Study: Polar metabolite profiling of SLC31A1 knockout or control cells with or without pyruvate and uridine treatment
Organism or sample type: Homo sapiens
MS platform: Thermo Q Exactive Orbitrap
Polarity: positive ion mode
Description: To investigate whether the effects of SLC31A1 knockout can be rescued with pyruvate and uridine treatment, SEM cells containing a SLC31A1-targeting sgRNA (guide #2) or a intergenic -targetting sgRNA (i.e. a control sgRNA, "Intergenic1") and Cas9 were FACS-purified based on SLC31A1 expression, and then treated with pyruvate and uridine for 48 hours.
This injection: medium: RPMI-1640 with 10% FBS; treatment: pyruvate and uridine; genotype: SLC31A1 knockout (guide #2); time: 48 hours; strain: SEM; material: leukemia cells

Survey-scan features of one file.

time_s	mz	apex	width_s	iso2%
412	120.071	8.5e4	22	-
412	306.118	7.2e4	9	-
412	353.097	6.6e4	19	-
412	124.024	6.5e4	34	-
412	259.055	5.4e4	13	-
413	103.039	3.3e5	28	-
413	248.093	1.8e5	15	-
413	122.070	1.6e5	24	-
413	182.048	1.3e5	25	-
413	126.055	1.1e5	168	-
413	371.052	1.0e5	25	-
413	852.880	9.3e4	18	-
413	120.100	8.9e4	10	-
413	228.098	8.0e4	27	-
413	412.143	7.7e4	37	-
413	177.066	6.5e4	34	-
413	441.160	6.5e4	21	-
413	308.096	6.4e4	15	-
413	274.092	6.0e4	24	-
413	428.138	5.4e4	15	-
413	376.133	5.1e4	9	-
413	235.100	4.6e4	22	-
413	152.070	3.3e4	36	-
415	320.077	3.2e5	10	-
415	88.112	2.4e5	22	-
415	120.061	1.7e5	22	-
415	386.118	1.5e5	24	-
415	340.112	1.0e5	64	-
415	272.087	9.5e4	31	-
415	461.357	9.5e4	93	-
415	341.096	9.1e4	73	-
415	319.081	8.1e4	7	-
415	359.126	7.8e4	24	-
415	440.941	5.8e4	22	-
415	396.111	5.0e4	9	-
415	479.185	4.8e4	13	-
415	377.165	4.7e4	12	-
415	198.087	4.5e4	13	-
415	120.056	3.9e4	21	-
416	387.102	3.9e5	28	-
